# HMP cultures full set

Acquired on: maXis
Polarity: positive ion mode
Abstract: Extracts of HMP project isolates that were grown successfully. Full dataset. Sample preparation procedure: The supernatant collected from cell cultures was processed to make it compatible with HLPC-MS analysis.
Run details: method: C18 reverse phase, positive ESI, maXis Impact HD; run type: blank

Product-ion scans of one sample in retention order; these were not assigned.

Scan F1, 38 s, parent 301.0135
peak | M/Z | int %
1 | 107.058 | 10
2 | 108.067 | 17
3 | 158.926 | 9
4 | 159.082 | 7
5 | 169.065 | 6
6 | 184.074 | 10
7 | 185.079 | 15
8 | 186.090 | 51
9 | 197.007 | 11
10 | 207.042 | 6
11 | 219.044 | 6
12 | 221.056 | 100
13 | 222.058 | 8
14 | 223.046 | 5
15 | 231.002 | 9
16 | 251.050 | 9
17 | 253.851 | 6
18 | 258.252 | 5
19 | 265.991 | 8
20 | 283.025 | 6
21 | 289.072 | 8
22 | 290.107 | 9

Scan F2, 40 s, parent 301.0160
peak | M/Z | int %
1 | 107.061 | 5
2 | 108.072 | 7
3 | 155.971 | 5
4 | 158.067 | 7
5 | 169.062 | 5
6 | 170.065 | 5
7 | 174.043 | 6
8 | 184.071 | 5
9 | 185.081 | 30
10 | 186.088 | 48
11 | 187.092 | 13
12 | 204.031 | 21
13 | 214.029 | 5
14 | 217.043 | 6
15 | 219.038 | 4
16 | 219.058 | 8
17 | 221.060 | 100
18 | 222.060 | 10
19 | 223.055 | 36
20 | 263.092 | 7
21 | 301.016 | 6

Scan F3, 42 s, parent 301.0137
peak | M/Z | int %
1 | 108.068 | 22
2 | 132.954 | 9
3 | 142.050 | 7
4 | 165.017 | 5
5 | 174.968 | 7
6 | 185.082 | 28
7 | 186.062 | 8
8 | 186.089 | 44
9 | 187.080 | 5
10 | 198.057 | 8
11 | 219.054 | 15
12 | 221.059 | 100
13 | 222.062 | 26
14 | 223.056 | 26
15 | 245.909 | 9
16 | 258.996 | 5
17 | 259.095 | 6
18 | 279.002 | 6
19 | 280.982 | 10
20 | 284.957 | 6
21 | 298.902 | 5
22 | 301.013 | 15

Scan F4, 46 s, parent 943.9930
peak | M/Z | int %
1 | 194.064 | 6
2 | 248.124 | 5
3 | 337.267 | 6
4 | 389.259 | 6
5 | 399.180 | 6
6 | 415.722 | 5
7 | 443.874 | 6
8 | 528.814 | 4
9 | 585.816 | 5
10 | 618.932 | 6
11 | 630.759 | 6
12 | 641.533 | 6
13 | 645.765 | 5
14 | 690.277 | 8
15 | 727.954 | 9
16 | 732.329 | 5
17 | 760.745 | 6
18 | 786.255 | 7
19 | 790.976 | 5
20 | 922.029 | 21
21 | 941.456 | 5
22 | 943.992 | 100

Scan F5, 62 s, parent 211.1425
peak | M/Z | int %
1 | 86.095 | 19
2 | 105.031 | 4
3 | 114.095 | 7
4 | 128.067 | 3
5 | 138.130 | 6
6 | 140.132 | 5
7 | 150.965 | 3
8 | 154.075 | 14
9 | 164.989 | 3
10 | 167.065 | 6
11 | 178.055 | 6
12 | 183.162 | 4
13 | 184.155 | 3
14 | 185.161 | 3
15 | 186.953 | 6
16 | 192.135 | 4
17 | 195.081 | 4
18 | 211.141 | 100

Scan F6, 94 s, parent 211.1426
peak | M/Z | int %
1 | 84.960 | 7
2 | 86.094 | 7
3 | 98.055 | 7
4 | 114.090 | 7
5 | 118.063 | 5
6 | 125.069 | 9
7 | 138.123 | 11
8 | 139.115 | 6
9 | 178.979 | 8
10 | 183.146 | 12
11 | 201.002 | 5
12 | 201.049 | 4
13 | 211.141 | 100

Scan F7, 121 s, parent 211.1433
peak | M/Z | int %
1 | 85.967 | 8
2 | 86.097 | 11
3 | 98.046 | 8
4 | 98.060 | 8
5 | 112.979 | 8
6 | 127.086 | 5
7 | 138.127 | 6
8 | 141.029 | 6
9 | 153.065 | 8
10 | 154.068 | 9
11 | 165.074 | 5
12 | 182.967 | 7
13 | 184.943 | 7
14 | 198.968 | 7
15 | 211.142 | 100

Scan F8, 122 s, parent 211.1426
peak | M/Z | int %
1 | 86.094 | 8
2 | 114.092 | 11
3 | 138.116 | 6
4 | 139.013 | 12
5 | 146.036 | 7
6 | 151.037 | 7
7 | 155.154 | 5
8 | 168.953 | 7
9 | 183.147 | 8
10 | 184.145 | 6
11 | 193.102 | 7
12 | 202.055 | 7
13 | 211.141 | 100

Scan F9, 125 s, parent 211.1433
peak | M/Z | int %
1 | 84.958 | 9
2 | 86.095 | 10
3 | 98.050 | 6
4 | 106.963 | 4
5 | 110.057 | 5
6 | 114.094 | 7
7 | 125.032 | 4
8 | 126.037 | 6
9 | 134.939 | 5
10 | 140.135 | 6
11 | 149.940 | 4
12 | 153.062 | 10
13 | 154.065 | 8
14 | 155.163 | 18
15 | 158.967 | 5
16 | 167.077 | 5
17 | 173.014 | 3
18 | 176.977 | 7
19 | 183.126 | 9
20 | 183.154 | 18
21 | 201.097 | 8
22 | 211.146 | 100

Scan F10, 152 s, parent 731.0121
peak | M/Z | int %
1 | 80.048 | 11
2 | 92.052 | 12
3 | 156.010 | 74
4 | 285.020 | 100
5 | 286.022 | 17
6 | 287.016 | 44
7 | 313.987 | 11
8 | 322.962 | 23
9 | 340.977 | 37
10 | 342.973 | 29
11 | 358.985 | 24
12 | 359.997 | 16
13 | 360.981 | 18
14 | 376.994 | 27
15 | 378.990 | 22
16 | 445.998 | 13
17 | 606.978 | 25
18 | 607.991 | 12
19 | 608.980 | 12
20 | 624.990 | 18
21 | 626.984 | 36
22 | 628.996 | 13

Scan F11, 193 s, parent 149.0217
peak | M/Z | int %
1 | 80.022 | 5
2 | 80.992 | 5
3 | 121.032 | 18
4 | 122.033 | 7
5 | 149.022 | 100

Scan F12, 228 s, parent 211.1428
peak | M/Z | int %
1 | 84.957 | 14
2 | 97.061 | 8
3 | 97.097 | 10
4 | 98.055 | 7
5 | 115.009 | 8
6 | 122.068 | 7
7 | 129.979 | 9
8 | 131.919 | 7
9 | 138.125 | 18
10 | 151.081 | 17
11 | 154.975 | 8
12 | 154.996 | 8
13 | 155.149 | 8
14 | 183.145 | 9
15 | 186.900 | 7
16 | 186.962 | 6
17 | 196.139 | 6
18 | 211.140 | 100

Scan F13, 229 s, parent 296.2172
peak | M/Z | int %
1 | 129.064 | 10
2 | 140.979 | 11
3 | 141.916 | 9
4 | 208.996 | 10
5 | 228.863 | 9
6 | 235.121 | 15
7 | 274.889 | 8
8 | 288.115 | 10
9 | 296.218 | 100

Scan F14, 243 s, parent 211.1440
peak | M/Z | int %
1 | 86.095 | 100
2 | 98.059 | 9
3 | 101.972 | 17
4 | 123.040 | 20
5 | 127.130 | 19
6 | 146.997 | 18
7 | 154.076 | 26
8 | 155.159 | 14
9 | 183.114 | 19
10 | 186.966 | 13

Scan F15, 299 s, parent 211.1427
peak | M/Z | int %
1 | 83.082 | 7
2 | 86.095 | 14
3 | 109.101 | 7
4 | 114.090 | 7
5 | 127.085 | 9
6 | 154.056 | 9
7 | 163.018 | 8
8 | 168.102 | 7
9 | 209.047 | 7
10 | 211.141 | 100

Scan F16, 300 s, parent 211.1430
peak | M/Z | int %
1 | 86.094 | 11
2 | 87.042 | 14
3 | 114.090 | 22
4 | 138.128 | 19
5 | 145.034 | 13
6 | 154.064 | 10
7 | 154.941 | 8
8 | 155.081 | 14
9 | 155.154 | 6
10 | 168.962 | 10
11 | 183.148 | 11
12 | 211.141 | 100

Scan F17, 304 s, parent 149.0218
peak | M/Z | int %
1 | 119.023 | 7
2 | 121.030 | 19
3 | 122.020 | 3
4 | 149.023 | 100

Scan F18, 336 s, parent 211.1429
peak | M/Z | int %
1 | 74.932 | 10
2 | 83.048 | 13
3 | 84.966 | 8
4 | 86.093 | 19
5 | 98.056 | 9
6 | 115.088 | 8
7 | 119.010 | 10
8 | 131.935 | 9
9 | 140.144 | 8
10 | 144.956 | 9
11 | 211.146 | 100

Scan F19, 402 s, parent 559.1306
peak | M/Z | int %
1 | 135.010 | 4
2 | 141.144 | 3
3 | 207.098 | 4
4 | 209.028 | 3
5 | 211.007 | 4
6 | 222.980 | 3
7 | 223.063 | 5
8 | 225.043 | 5
9 | 226.060 | 3
10 | 227.040 | 4
11 | 268.994 | 3
12 | 281.050 | 4
13 | 281.190 | 4
14 | 301.215 | 3
15 | 313.204 | 4
16 | 342.015 | 3
17 | 372.097 | 3
18 | 373.097 | 5
19 | 374.103 | 3
20 | 517.188 | 3
21 | 547.660 | 3
22 | 559.133 | 100

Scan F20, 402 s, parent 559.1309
peak | M/Z | int %
1 | 207.032 | 4
2 | 223.063 | 5
3 | 223.132 | 4
4 | 224.064 | 8
5 | 225.041 | 4
6 | 226.029 | 4
7 | 249.992 | 5
8 | 268.994 | 8
9 | 283.025 | 7
10 | 283.056 | 4
11 | 283.215 | 4
12 | 292.835 | 7
13 | 298.913 | 4
14 | 299.059 | 5
15 | 301.219 | 7
16 | 356.073 | 4
17 | 360.012 | 4
18 | 370.014 | 5
19 | 397.718 | 5
20 | 448.099 | 4
21 | 534.237 | 7
22 | 559.130 | 100

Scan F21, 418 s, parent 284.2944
peak | M/Z | int %
1 | 83.079 | 8
2 | 85.117 | 12
3 | 102.091 | 14
4 | 111.076 | 4
5 | 121.102 | 7
6 | 126.970 | 6
7 | 127.084 | 10
8 | 158.956 | 5
9 | 167.141 | 9
10 | 174.906 | 10
11 | 215.883 | 9
12 | 218.016 | 5
13 | 231.870 | 4
14 | 233.897 | 6
15 | 240.264 | 7
16 | 243.884 | 8
17 | 245.878 | 4
18 | 249.881 | 6
19 | 256.163 | 10
20 | 261.891 | 14
21 | 270.125 | 4
22 | 284.291 | 100

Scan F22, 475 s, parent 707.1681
peak | M/Z | int %
1 | 207.034 | 10
2 | 223.133 | 4
3 | 225.043 | 5
4 | 226.041 | 13
5 | 227.050 | 4
6 | 266.994 | 6
7 | 267.987 | 4
8 | 271.086 | 3
9 | 284.008 | 4
10 | 284.811 | 4
11 | 287.007 | 5
12 | 297.083 | 5
13 | 299.062 | 4
14 | 300.065 | 5
15 | 355.070 | 11
16 | 357.074 | 7
17 | 373.104 | 5
18 | 431.070 | 4
19 | 563.507 | 10
20 | 636.944 | 4
21 | 660.555 | 4
22 | 707.170 | 100

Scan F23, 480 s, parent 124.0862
peak | M/Z | int %
1 | 83.054 | 8
2 | 107.062 | 5
3 | 108.058 | 5
4 | 124.085 | 100

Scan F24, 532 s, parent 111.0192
peak | M/Z | int %
1 | 78.997 | 33
2 | 84.005 | 15
3 | 88.003 | 100
4 | 91.986 | 14
5 | 93.000 | 22
6 | 97.009 | 82
7 | 100.007 | 15
8 | 106.011 | 13
9 | 109.011 | 10

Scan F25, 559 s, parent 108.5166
peak | M/Z | int %
1 | 90.980 | 100

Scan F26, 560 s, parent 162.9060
peak | M/Z | int %
1 | 105.077 | 71
2 | 109.073 | 60
3 | 121.073 | 100
4 | 122.055 | 31
5 | 123.086 | 40
6 | 136.074 | 34
7 | 147.093 | 46

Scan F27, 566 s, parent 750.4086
peak | M/Z | int %
1 | 175.111 | 5
2 | 219.095 | 10
3 | 693.356 | 12
4 | 694.347 | 5
5 | 695.353 | 5
6 | 709.384 | 100
7 | 710.385 | 36
8 | 711.382 | 35
9 | 712.383 | 13

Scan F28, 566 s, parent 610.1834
peak | M/Z | int %
1 | 147.064 | 14
2 | 149.045 | 30
3 | 219.089 | 11
4 | 221.084 | 39
5 | 239.096 | 40
6 | 250.968 | 8
7 | 267.002 | 18
8 | 267.996 | 10
9 | 268.982 | 19
10 | 281.050 | 30
11 | 282.065 | 10
12 | 285.012 | 43
13 | 299.057 | 34
14 | 326.967 | 17
15 | 355.070 | 100
16 | 356.070 | 29
17 | 357.074 | 19
18 | 400.980 | 15
19 | 415.042 | 13
20 | 419.001 | 18
21 | 607.601 | 10
22 | 610.188 | 12

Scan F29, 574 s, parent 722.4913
peak | M/Z | int %
1 | 251.046 | 7
2 | 327.079 | 9
3 | 383.137 | 15
4 | 384.143 | 6
5 | 439.202 | 16
6 | 440.204 | 8
7 | 495.265 | 42
8 | 496.267 | 12
9 | 551.333 | 6
10 | 607.395 | 15
11 | 663.452 | 35
12 | 664.459 | 19
13 | 665.458 | 8
14 | 685.435 | 100
15 | 686.438 | 29

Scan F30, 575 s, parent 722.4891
peak | M/Z | int %
1 | 147.116 | 5
2 | 205.157 | 5
3 | 307.107 | 5
4 | 327.077 | 23
5 | 383.158 | 6
6 | 439.199 | 26
7 | 440.209 | 7
8 | 479.411 | 4
9 | 493.416 | 4
10 | 495.266 | 40
11 | 496.268 | 13
12 | 497.276 | 7
13 | 545.531 | 6
14 | 551.335 | 7
15 | 587.544 | 10
16 | 607.387 | 14
17 | 608.398 | 5
18 | 663.459 | 30
19 | 664.463 | 23
20 | 685.433 | 100
21 | 686.443 | 25
